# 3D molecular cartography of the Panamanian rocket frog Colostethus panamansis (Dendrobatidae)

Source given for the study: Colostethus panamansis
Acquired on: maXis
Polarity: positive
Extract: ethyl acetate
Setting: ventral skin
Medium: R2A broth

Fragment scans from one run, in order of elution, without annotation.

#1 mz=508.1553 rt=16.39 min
Low abundance (up to 10%): m/z 218.087 / 136.079 / 232.107 / 248.003 / 209.074 / 299.076 / 306.083 / 102.071 / 252.169 / 364.124 / 297.140
Less abundant (10 to 40%): m/z 152.073 / 278.124
Abundant (over 40%): m/z 296.134

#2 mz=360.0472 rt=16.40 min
Low abundance (up to 10%): m/z 193.158 / 197.152 / 254.994 / 213.154 / 226.104 / 278.027 / 179.049 / 341.899
Less abundant (10 to 40%): m/z 136.081 / 153.058 / 157.015 / 135.047 / 185.112
Abundant (over 40%): m/z 152.075

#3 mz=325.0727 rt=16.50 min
Low abundance (up to 10%): m/z 120.061 / 136.077 / 96.021 / 168.127 / 97.076 / 234.957 / 181.082 / 234.109 / 308.005 / 191.068 / 110.074
Less abundant (10 to 40%): m/z 113.048 / 152.079
Abundant (over 40%): m/z 97.041

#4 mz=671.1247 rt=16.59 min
Low abundance (up to 10%): m/z 296.135 / 348.104 / 235.029 / 325.089 / 286.176 / 443.016 / 255.009
Less abundant (10 to 40%): m/z 152.077 / 348.068 / 136.075 / 623.105 / 622.122 / 112.064
Abundant (over 40%): m/z 347.068

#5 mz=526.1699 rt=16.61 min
Low abundance (up to 10%): m/z 176.078 / 381.044 / 260.108 / 135.046 / 306.115
Less abundant (10 to 40%): m/z 296.137 / 153.080 / 248.110 / 188.083 / 194.090 / 312.136 / 278.129
Abundant (over 40%): m/z 152.076 / 314.150

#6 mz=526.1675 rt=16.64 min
Low abundance (up to 10%): m/z 278.129 / 153.079 / 208.069 / 172.081 / 216.115 / 261.028 / 234.087
Less abundant (10 to 40%): m/z 296.134 / 194.091 / 176.078 / 315.156 / 297.148
Abundant (over 40%): m/z 152.075 / 314.146

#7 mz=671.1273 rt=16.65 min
Low abundance (up to 10%): m/z 136.080 / 622.118 / 650.325 / 235.030 / 362.040 / 421.121 / 540.063 / 221.146 / 624.102 / 112.069
Less abundant (10 to 40%): m/z 348.076 / 152.076 / 623.119
Abundant (over 40%): m/z 347.070

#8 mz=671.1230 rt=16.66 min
Low abundance (up to 10%): m/z 120.980 / 348.072 / 623.116 / 622.095 / 235.030 / 420.136 / 349.063 / 97.042 / 136.080 / 177.019 / 153.075
Less abundant (10 to 40%): m/z 152.075 / 112.064
Abundant (over 40%): m/z 347.068

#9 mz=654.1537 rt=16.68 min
Low abundance (up to 10%): m/z 444.768 / 593.775 / 240.108 / 228.162 / 298.131 / 157.148 / 313.183 / 267.095
Less abundant (10 to 40%): m/z 348.112 / 152.074 / 227.091 / 381.047 / 428.090
Abundant (over 40%): m/z 136.078

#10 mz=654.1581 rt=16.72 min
Low abundance (up to 10%): m/z 372.039 / 347.069 / 348.109 / 137.084 / 428.082 / 460.995 / 97.038 / 226.125 / 378.158 / 119.048
Less abundant (10 to 40%): m/z 622.106 / 152.076 / 330.100
Abundant (over 40%): m/z 136.077

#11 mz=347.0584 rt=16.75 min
Low abundance (up to 10%): m/z 177.015 / 137.086 / 235.027 / 193.009 / 114.051 / 110.051 / 118.978 / 137.019 / 109.065
Less abundant (10 to 40%): m/z 135.047 / 153.059 / 153.079
Abundant (over 40%): m/z 152.075 / 136.076

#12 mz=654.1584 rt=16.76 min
Low abundance (up to 10%): m/z 270.993 / 428.087 / 537.309 / 206.053 / 652.353 / 193.118
Less abundant (10 to 40%): m/z 348.115 / 330.098 / 654.168 / 226.105 / 152.072 / 137.072 / 622.101
Abundant (over 40%): m/z 136.077

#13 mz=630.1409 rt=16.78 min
Low abundance (up to 10%): m/z 178.084 / 152.088 / 547.282 / 532.203 / 113.046 / 97.037 / 622.081 / 226.103 / 409.425 / 231.999 / 95.035
Less abundant (10 to 40%): m/z 306.100 / 113.064
Abundant (over 40%): m/z 112.062

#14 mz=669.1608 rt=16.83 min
Low abundance (up to 10%): m/z 304.057 / 420.125 / 478.039 / 306.082 / 380.072 / 235.026 / 241.116
Less abundant (10 to 40%): m/z 152.076 / 97.041 / 112.065 / 623.108 / 325.085
Abundant (over 40%): m/z 622.107 / 347.064

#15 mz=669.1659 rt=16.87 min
Low abundance (up to 10%): m/z 97.039 / 306.090 / 420.149 / 112.065 / 190.086 / 540.073 / 153.077 / 624.091 / 318.197
Less abundant (10 to 40%): m/z 152.077 / 347.063 / 623.108 / 325.087
Abundant (over 40%): m/z 622.103

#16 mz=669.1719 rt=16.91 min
Low abundance (up to 10%): m/z 540.069 / 97.038 / 235.025 / 227.109 / 304.052 / 325.085 / 97.940 / 270.111
Less abundant (10 to 40%): m/z 152.075 / 347.062 / 112.063 / 623.101 / 136.080
Abundant (over 40%): m/z 622.106

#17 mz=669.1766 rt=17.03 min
Low abundance (up to 10%): m/z 412.131 / 605.861 / 112.060 / 213.046 / 273.197 / 347.066 / 509.556 / 324.119 / 325.094 / 148.079
Less abundant (10 to 40%): m/z 623.099 / 152.073 / 540.076
Abundant (over 40%): m/z 622.106

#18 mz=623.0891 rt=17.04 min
Low abundance (up to 10%): m/z 352.004 / 458.039 / 374.010
Less abundant (10 to 40%): m/z 558.087 / 394.020 / 476.054 / 456.044 / 414.030 / 331.996 / 541.079 / 416.025 / 289.980
Abundant (over 40%): m/z 540.073 / 478.049

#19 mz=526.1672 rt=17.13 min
Low abundance (up to 10%): m/z 248.109 / 218.098 / 162.059 / 148.082 / 155.058 / 315.148 / 204.075
Less abundant (10 to 40%): m/z 296.130 / 194.090 / 176.075 / 278.118 / 279.121
Abundant (over 40%): m/z 152.075 / 314.147

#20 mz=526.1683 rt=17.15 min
Low abundance (up to 10%): m/z 153.080 / 278.119 / 297.142 / 218.092 / 296.127 / 230.096 / 176.079 / 178.094 / 204.112 / 165.016 / 117.072
Less abundant (10 to 40%): m/z 194.091
Abundant (over 40%): m/z 152.074 / 314.149

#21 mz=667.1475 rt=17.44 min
Low abundance (up to 10%): m/z 152.072 / 540.064 / 416.382 / 625.316 / 455.962 / 538.085 / 252.052 / 413.074 / 314.152 / 578.905 / 274.694
Less abundant (10 to 40%): m/z 112.063 / 623.119
Abundant (over 40%): m/z 622.106

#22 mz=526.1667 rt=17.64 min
Low abundance (up to 10%): m/z 176.075 / 260.106 / 153.075 / 230.094 / 137.013 / 315.149 / 218.094 / 278.120 / 403.932
Less abundant (10 to 40%): m/z 296.134 / 194.093 / 164.078
Abundant (over 40%): m/z 152.074 / 314.148

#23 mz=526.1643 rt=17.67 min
Low abundance (up to 10%): m/z 296.133 / 260.106 / 128.061 / 99.057 / 377.150 / 153.066 / 195.084 / 312.133 / 165.011
Less abundant (10 to 40%): m/z 314.151 / 194.091 / 176.079 / 278.124
Abundant (over 40%): m/z 152.076

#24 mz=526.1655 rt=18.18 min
Low abundance (up to 10%): m/z 260.114 / 297.143 / 248.103 / 218.094 / 302.873 / 151.871
Less abundant (10 to 40%): m/z 194.093 / 296.132 / 278.124 / 315.150 / 176.075 / 117.072
Abundant (over 40%): m/z 152.074 / 314.151

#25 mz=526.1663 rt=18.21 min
Low abundance (up to 10%): m/z 218.097 / 176.077 / 145.063 / 230.093 / 165.011 / 297.136 / 164.082
Less abundant (10 to 40%): m/z 296.126 / 194.089 / 278.125 / 153.077 / 315.150
Abundant (over 40%): m/z 152.074 / 314.151

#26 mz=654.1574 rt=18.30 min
Low abundance (up to 10%): m/z 348.119 / 330.104 / 428.086 / 152.079 / 217.106 / 350.126 / 148.078 / 252.134 / 174.070 / 147.096
Less abundant (10 to 40%): m/z 137.080 / 542.133
Abundant (over 40%): m/z 136.078

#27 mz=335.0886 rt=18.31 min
Low abundance (up to 10%): m/z 177.012 / 135.044 / 110.052 / 284.948 / 291.185 / 125.124 / 243.198 / 233.069 / 180.809
Less abundant (10 to 40%): m/z 136.076 / 113.071 / 153.080
Abundant (over 40%): m/z 112.064 / 152.076

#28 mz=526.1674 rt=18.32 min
Low abundance (up to 10%): m/z 213.044 / 153.076 / 315.158 / 232.116 / 195.100 / 218.091 / 297.136 / 117.066
Less abundant (10 to 40%): m/z 296.135 / 194.093 / 176.079 / 278.120
Abundant (over 40%): m/z 152.075 / 314.150

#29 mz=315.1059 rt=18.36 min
Low abundance (up to 10%): m/z 266.078 / 117.010 / 101.082 / 203.198 / 110.090 / 228.074 / 97.025 / 204.141 / 189.149
Less abundant (10 to 40%): m/z 153.068 / 149.077 / 97.043 / 135.047
Abundant (over 40%): m/z 152.076

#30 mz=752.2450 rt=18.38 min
Low abundance (up to 10%): m/z 336.125 / 314.190 / 561.293 / 227.095 / 344.176 / 616.366
Less abundant (10 to 40%): m/z 315.145 / 153.074 / 622.104 / 260.112 / 686.408 / 296.131
Abundant (over 40%): m/z 314.147 / 152.075

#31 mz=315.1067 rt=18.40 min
Low abundance (up to 10%): m/z 153.062 / 149.082 / 279.259 / 105.044 / 195.168 / 106.049 / 151.145 / 201.094 / 195.127 / 235.092 / 202.096
Less abundant (10 to 40%): m/z 135.048 / 153.075
Abundant (over 40%): m/z 152.075

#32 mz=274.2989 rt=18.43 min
Low abundance (up to 10%): m/z 212.264 / 138.047 / 115.985 / 102.104 / 211.165 / 197.137 / 249.021 / 184.054 / 270.923 / 179.080 / 230.261
Less abundant (10 to 40%): m/z 106.101 / 257.300
Abundant (over 40%): m/z 256.296

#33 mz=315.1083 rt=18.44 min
Low abundance (up to 10%): m/z 199.093 / 150.086 / 183.129 / 241.148 / 225.121 / 214.074 / 313.175 / 135.042 / 268.197 / 105.081 / 108.064
Less abundant (10 to 40%): m/z 153.060 / 149.079
Abundant (over 40%): m/z 152.074

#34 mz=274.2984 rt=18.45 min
Less abundant (10 to 40%): m/z 257.291 / 150.082 / 259.006 / 111.092 / 254.279 / 161.091 / 212.155 / 145.126 / 181.106
Abundant (over 40%): m/z 256.293 / 106.100

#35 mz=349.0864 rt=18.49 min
Low abundance (up to 10%): m/z 97.044 / 118.079 / 150.107 / 242.095 / 347.193 / 306.178 / 153.057 / 282.224 / 247.186 / 331.229 / 163.042
Less abundant (10 to 40%): m/z 152.073 / 136.080
Abundant (over 40%): m/z 137.062

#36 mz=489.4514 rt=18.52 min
Low abundance (up to 10%): m/z 426.394 / 164.939 / 130.065 / 272.178 / 387.339 / 261.282 / 131.134 / 148.063 / 397.320
Less abundant (10 to 40%): m/z 446.403 / 445.401 / 112.060 / 231.088
Abundant (over 40%): m/z 444.406

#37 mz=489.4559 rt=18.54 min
Low abundance (up to 10%): m/z 159.068 / 112.068 / 357.667 / 283.040 / 473.760 / 231.162
Less abundant (10 to 40%): m/z 445.408 / 489.462 / 446.402 / 426.391 / 231.099 / 133.079 / 230.089
Abundant (over 40%): m/z 444.404

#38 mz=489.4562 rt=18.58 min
Low abundance (up to 10%): m/z 113.047 / 148.085 / 422.260 / 153.085 / 231.191 / 447.222 / 456.287 / 312.214 / 201.147 / 221.115
Less abundant (10 to 40%): m/z 446.404 / 445.413 / 426.399
Abundant (over 40%): m/z 444.404

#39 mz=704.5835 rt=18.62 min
Low abundance (up to 10%): m/z 142.044 / 386.196 / 650.169 / 436.171 / 459.208 / 215.136 / 405.064 / 261.105
Less abundant (10 to 40%): m/z 187.086 / 565.583 / 166.188 / 263.155
Abundant (over 40%): m/z 563.569 / 564.575

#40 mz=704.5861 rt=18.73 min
Low abundance (up to 10%): m/z 95.099 / 97.116 / 151.164 / 313.323 / 325.316 / 598.326 / 238.108 / 251.275
Less abundant (10 to 40%): m/z 565.581 / 294.311 / 239.267 / 137.064
Abundant (over 40%): m/z 563.569 / 564.579

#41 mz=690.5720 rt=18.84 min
Low abundance (up to 10%): m/z 123.131 / 237.250 / 280.298 / 151.172 / 282.314 / 164.946 / 95.062 / 111.128 / 125.142
Less abundant (10 to 40%): m/z 551.571 / 552.575 / 239.267
Abundant (over 40%): m/z 549.559 / 550.563

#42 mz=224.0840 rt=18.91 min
Less abundant (10 to 40%): m/z 197.003 / 182.178 / 211.038 / 163.121 / 198.181 / 212.025
Abundant (over 40%): m/z 207.057 / 209.041 / 193.024 / 132.095 / 191.026 / 193.111 / 215.018

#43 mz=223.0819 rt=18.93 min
Less abundant (10 to 40%): m/z 95.095 / 208.061 / 111.056 / 117.063 / 165.032 / 188.141 / 151.037 / 115.066 / 189.085 / 180.063
Abundant (over 40%): m/z 209.042 / 191.027 / 210.040 / 207.060

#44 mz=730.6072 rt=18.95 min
Low abundance (up to 10%): m/z 164.941 / 586.573 / 683.569 / 109.110 / 139.064 / 649.365 / 95.096 / 123.129 / 338.152
Less abundant (10 to 40%): m/z 149.153 / 265.294 / 295.196
Abundant (over 40%): m/z 589.593 / 590.597

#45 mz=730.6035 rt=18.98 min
Low abundance (up to 10%): m/z 97.118 / 123.138 / 209.176 / 109.116 / 467.338 / 329.125 / 401.202 / 453.248 / 563.590
Less abundant (10 to 40%): m/z 591.599 / 371.215 / 265.290
Abundant (over 40%): m/z 589.593 / 590.600

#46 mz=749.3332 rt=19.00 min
Abundant (over 40%): m/z 659.351 / 245.126 / 385.282 / 120.095 / 417.209 / 122.080 / 143.094 / 322.747 / 355.221 / 173.090 / 406.227 / 137.072 / 149.152 / 431.273

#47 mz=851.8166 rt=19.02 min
Abundant (over 40%): m/z 595.569 / 535.551 / 791.836 / 352.339 / 359.329 / 481.327 / 792.851 / 325.203 / 103.135 / 315.070 / 296.297 / 342.011 / 225.138 / 358.093

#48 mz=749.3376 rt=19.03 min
Abundant (over 40%): m/z 659.358 / 569.347 / 704.355 / 245.120 / 660.356 / 246.127 / 183.092 / 604.617 / 682.227 / 485.170 / 164.006 / 314.143 / 435.144 / 413.258

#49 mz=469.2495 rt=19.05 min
Abundant (over 40%): m/z 424.252 / 401.250 / 423.259 / 345.018 / 303.274 / 347.164 / 428.217 / 212.132 / 216.954 / 370.239 / 201.038 / 191.196 / 405.171 / 355.274

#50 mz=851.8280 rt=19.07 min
Abundant (over 40%): m/z 535.546 / 549.556 / 553.554 / 597.591 / 379.214 / 537.233 / 595.582 / 339.177 / 383.371 / 359.334 / 805.410 / 244.262 / 263.275 / 816.580

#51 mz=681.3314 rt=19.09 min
Less abundant (10 to 40%): m/z 635.352 / 337.278 / 173.107 / 164.942 / 592.355 / 404.140 / 335.264 / 463.327 / 116.094 / 551.402 / 679.555 / 193.105 / 369.237
Abundant (over 40%): m/z 591.360

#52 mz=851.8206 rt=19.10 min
Less abundant (10 to 40%): m/z 761.388 / 583.167 / 228.089 / 229.078 / 325.208 / 585.370
Abundant (over 40%): m/z 791.827 / 352.327 / 553.554 / 341.314 / 535.540 / 337.176 / 281.285 / 577.572

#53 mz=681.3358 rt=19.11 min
Less abundant (10 to 40%): m/z 589.336 / 636.345 / 365.200 / 287.183 / 546.352 / 335.251 / 678.386 / 635.338 / 293.212 / 189.092 / 495.322 / 351.186
Abundant (over 40%): m/z 591.354 / 592.346

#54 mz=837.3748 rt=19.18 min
Less abundant (10 to 40%): m/z 282.183 / 195.131 / 748.392 / 487.233 / 229.219 / 792.789 / 263.157 / 721.447 / 506.177
Abundant (over 40%): m/z 747.396 / 791.369 / 307.222 / 657.376 / 321.143

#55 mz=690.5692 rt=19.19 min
Low abundance (up to 10%): m/z 552.585 / 313.318 / 239.270 / 123.131 / 165.188 / 219.245 / 135.138
Less abundant (10 to 40%): m/z 550.560 / 551.567 / 237.251
Abundant (over 40%): m/z 549.556

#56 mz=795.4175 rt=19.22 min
Less abundant (10 to 40%): m/z 212.071 / 706.429 / 140.089 / 143.090 / 749.442 / 267.156 / 461.307 / 228.148 / 210.073 / 309.113 / 407.263 / 389.292 / 395.206
Abundant (over 40%): m/z 705.435

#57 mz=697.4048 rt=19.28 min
Abundant (over 40%): m/z 115.094 / 187.079 / 368.706 / 631.535 / 234.029 / 111.020 / 169.119 / 480.121 / 502.483 / 138.082 / 235.043 / 439.260 / 307.232 / 186.093

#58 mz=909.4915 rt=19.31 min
Abundant (over 40%): m/z 265.145 / 577.587 / 906.440 / 251.117 / 606.377 / 706.555 / 373.043 / 547.185 / 329.372 / 565.579 / 549.324 / 746.348 / 259.127 / 204.136

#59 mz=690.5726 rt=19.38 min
Low abundance (up to 10%): m/z 313.312 / 552.568 / 237.250 / 547.544 / 135.133 / 239.263 / 221.259 / 135.095 / 177.130 / 311.300 / 520.158
Less abundant (10 to 40%): m/z 550.561 / 551.573
Abundant (over 40%): m/z 549.556

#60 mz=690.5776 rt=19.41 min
Low abundance (up to 10%): m/z 237.247 / 280.293 / 121.117 / 109.113 / 95.098 / 282.315 / 319.258 / 111.129 / 547.556
Less abundant (10 to 40%): m/z 551.576 / 550.563 / 552.575 / 239.271
Abundant (over 40%): m/z 549.557

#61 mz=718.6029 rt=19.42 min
Low abundance (up to 10%): m/z 282.317 / 308.339 / 135.132 / 247.275 / 323.200 / 265.280 / 421.247 / 239.260
Less abundant (10 to 40%): m/z 576.582 / 237.251 / 579.603
Abundant (over 40%): m/z 577.594 / 575.580 / 578.597

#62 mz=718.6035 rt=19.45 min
Low abundance (up to 10%): m/z 247.270 / 113.112 / 308.341 / 282.310 / 121.110 / 233.209 / 100.090
Less abundant (10 to 40%): m/z 575.574 / 576.582 / 579.603 / 265.284 / 95.097
Abundant (over 40%): m/z 577.588 / 578.593

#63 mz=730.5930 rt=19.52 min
Low abundance (up to 10%): m/z 135.130 / 294.317 / 728.472 / 608.534 / 727.601 / 150.151 / 265.279 / 353.207 / 377.252 / 164.172 / 196.064
Less abundant (10 to 40%): m/z 590.592 / 591.611
Abundant (over 40%): m/z 589.594

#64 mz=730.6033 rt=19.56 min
Low abundance (up to 10%): m/z 164.025 / 308.336 / 265.282 / 273.178 / 586.559 / 251.260 / 729.078 / 727.602 / 564.579 / 120.980 / 182.039
Less abundant (10 to 40%): m/z 590.600 / 591.613
Abundant (over 40%): m/z 589.596

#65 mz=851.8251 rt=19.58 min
Less abundant (10 to 40%): m/z 792.819 / 613.609 / 596.583 / 536.541 / 614.536 / 517.536 / 359.073 / 553.560 / 536.500 / 237.242
Abundant (over 40%): m/z 535.550 / 791.830 / 595.565 / 359.332

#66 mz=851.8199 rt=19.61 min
Less abundant (10 to 40%): m/z 792.817 / 287.167 / 553.561 / 145.029 / 596.574 / 204.184 / 849.548 / 165.012 / 299.092 / 613.589
Abundant (over 40%): m/z 535.553 / 791.820 / 595.573 / 244.258

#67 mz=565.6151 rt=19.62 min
Low abundance (up to 10%): m/z 361.287 / 95.100 / 271.107 / 309.360 / 311.349 / 328.380 / 118.102 / 299.054
Less abundant (10 to 40%): m/z 281.326 / 327.380 / 299.343 / 283.318
Abundant (over 40%): m/z 310.347 / 282.314

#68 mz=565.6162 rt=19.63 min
Low abundance (up to 10%): m/z 563.403 / 313.971 / 300.360 / 293.970
Less abundant (10 to 40%): m/z 311.354 / 283.314 / 299.346 / 309.367 / 327.377 / 281.334 / 563.454 / 317.237
Abundant (over 40%): m/z 310.351 / 282.314

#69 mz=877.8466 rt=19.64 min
Less abundant (10 to 40%): m/z 613.588 / 563.247 / 875.544
Abundant (over 40%): m/z 818.847 / 817.849 / 341.330 / 535.539 / 265.140 / 577.591 / 372.234 / 874.226 / 243.144 / 343.300 / 432.082

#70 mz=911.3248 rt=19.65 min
Low abundance (up to 10%): m/z 173.019 / 223.096 / 103.091 / 341.056 / 157.141 / 909.547 / 909.750 / 381.330 / 909.500 / 372.145
Less abundant (10 to 40%): m/z 556.070 / 555.072 / 355.116
Abundant (over 40%): m/z 554.075

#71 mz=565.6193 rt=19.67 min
Low abundance (up to 10%): m/z 281.332 / 562.475 / 328.380 / 297.966 / 563.456 / 477.273 / 476.256
Less abundant (10 to 40%): m/z 327.382 / 283.319 / 311.356 / 299.347 / 309.367
Abundant (over 40%): m/z 310.350 / 282.316

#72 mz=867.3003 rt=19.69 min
Low abundance (up to 10%): m/z 367.339 / 568.488 / 147.119 / 307.273 / 588.613 / 127.126 / 132.117 / 374.261 / 567.514
Less abundant (10 to 40%): m/z 556.069 / 555.074 / 175.154 / 563.566
Abundant (over 40%): m/z 554.076

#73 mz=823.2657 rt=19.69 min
Low abundance (up to 10%): m/z 642.134 / 536.245 / 819.520 / 237.065 / 433.380 / 766.432 / 381.251 / 489.504 / 789.437
Less abundant (10 to 40%): m/z 555.071 / 103.089 / 200.125 / 120.029
Abundant (over 40%): m/z 554.081

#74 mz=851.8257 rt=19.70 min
Less abundant (10 to 40%): m/z 792.818 / 551.571 / 535.548 / 352.332 / 849.656 / 123.093 / 118.101 / 341.321 / 353.227 / 356.110
Abundant (over 40%): m/z 791.821 / 595.576 / 613.595 / 536.549

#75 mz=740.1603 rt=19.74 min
Less abundant (10 to 40%): m/z 120.981 / 599.590 / 737.588 / 579.602 / 200.131 / 603.609 / 159.080 / 578.596 / 251.055 / 115.104 / 177.109 / 139.115
Abundant (over 40%): m/z 164.028 / 242.169

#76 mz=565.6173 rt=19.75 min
Low abundance (up to 10%): m/z 477.268 / 563.449 / 225.131 / 179.129 / 153.069
Less abundant (10 to 40%): m/z 283.323 / 309.364 / 299.344 / 281.332 / 327.372 / 311.359 / 521.271
Abundant (over 40%): m/z 310.349 / 282.313

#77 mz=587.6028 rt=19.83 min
Abundant (over 40%): m/z 558.088 / 267.108 / 305.284 / 293.117 / 275.156 / 181.108 / 447.365 / 131.068 / 529.361 / 230.123 / 299.179 / 166.112 / 247.035 / 306.301

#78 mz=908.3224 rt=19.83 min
Less abundant (10 to 40%): m/z 223.091 / 297.121 / 356.117 / 373.138 / 430.144 / 225.076 / 360.079 / 372.144 / 285.040
Abundant (over 40%): m/z 355.111 / 299.098 / 371.147 / 359.079 / 429.143

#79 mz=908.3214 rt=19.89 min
Less abundant (10 to 40%): m/z 223.090 / 357.119 / 372.149 / 300.099 / 225.070 / 360.067 / 285.046 / 430.141
Abundant (over 40%): m/z 355.115 / 371.150 / 299.102 / 429.146 / 359.075 / 356.110

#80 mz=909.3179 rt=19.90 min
Low abundance (up to 10%): m/z 167.075
Less abundant (10 to 40%): m/z 223.089 / 359.072 / 356.115 / 371.144 / 429.146 / 357.115 / 360.072 / 445.177 / 358.110 / 446.178 / 285.048
Abundant (over 40%): m/z 355.115 / 299.099

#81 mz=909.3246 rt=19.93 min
Less abundant (10 to 40%): m/z 371.148 / 356.112 / 357.111 / 359.074 / 225.070 / 429.142 / 223.091 / 430.145 / 445.175 / 431.149 / 373.146 / 301.090
Abundant (over 40%): m/z 355.116 / 299.097

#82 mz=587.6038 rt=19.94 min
Abundant (over 40%): m/z 558.083 / 225.172 / 347.219 / 397.232 / 280.208 / 206.040 / 324.349 / 503.442 / 585.633 / 310.177 / 393.249 / 179.126 / 210.118 / 540.475

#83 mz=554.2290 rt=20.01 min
Less abundant (10 to 40%): m/z 224.085 / 371.139 / 285.034 / 357.101 / 227.056 / 300.098 / 286.036 / 373.108 / 281.077 / 226.059
Abundant (over 40%): m/z 355.100 / 299.087 / 225.067 / 223.082

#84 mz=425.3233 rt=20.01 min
Low abundance (up to 10%): m/z 140.970 / 380.242 / 315.145 / 205.213 / 142.126 / 296.123 / 294.191 / 295.199 / 165.013 / 233.077 / 123.122 / 312.207
Less abundant (10 to 40%): m/z 423.165
Abundant (over 40%): m/z 425.326

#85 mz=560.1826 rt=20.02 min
Abundant (over 40%): m/z 211.110 / 131.017 / 330.113 / 426.095 / 125.071 / 385.200 / 345.260 / 153.111 / 226.085 / 418.100 / 197.098 / 560.183 / 461.307 / 309.153

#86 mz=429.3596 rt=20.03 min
Low abundance (up to 10%): m/z 298.184 / 241.126 / 359.251 / 163.058 / 175.051 / 176.090 / 193.204 / 235.087 / 133.006 / 190.072
Less abundant (10 to 40%): m/z 427.336 / 226.969 / 158.980
Abundant (over 40%): m/z 429.358

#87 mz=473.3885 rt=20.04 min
Low abundance (up to 10%): m/z 139.042 / 251.066 / 173.089 / 413.236 / 212.010 / 405.019 / 308.101 / 317.313 / 405.253 / 386.661 / 190.150 / 356.147
Less abundant (10 to 40%): m/z 471.378
Abundant (over 40%): m/z 473.385

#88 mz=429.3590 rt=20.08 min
Low abundance (up to 10%): m/z 427.276 / 298.191 / 371.207 / 382.273 / 226.974 / 299.202 / 227.103 / 315.140 / 282.005 / 164.944 / 149.098
Less abundant (10 to 40%): m/z 427.349 / 158.979
Abundant (over 40%): m/z 429.357

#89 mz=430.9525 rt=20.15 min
Low abundance (up to 10%): m/z 125.075 / 428.347 / 135.092 / 429.230 / 103.128 / 249.065 / 211.154 / 251.059 / 159.038 / 360.231
Less abundant (10 to 40%): m/z 226.970 / 182.146
Abundant (over 40%): m/z 158.978 / 429.357

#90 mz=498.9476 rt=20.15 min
Low abundance (up to 10%): m/z 198.098 / 176.066 / 225.006 / 451.304 / 497.327 / 251.176 / 370.115 / 435.290 / 326.055 / 99.084 / 269.027 / 331.998
Abundant (over 40%): m/z 226.974 / 158.978

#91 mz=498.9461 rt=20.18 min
Low abundance (up to 10%): m/z 496.373 / 451.306 / 251.060 / 371.197 / 497.378 / 199.038 / 236.122 / 395.307 / 299.255 / 176.091 / 156.031 / 307.152
Abundant (over 40%): m/z 226.971 / 158.979
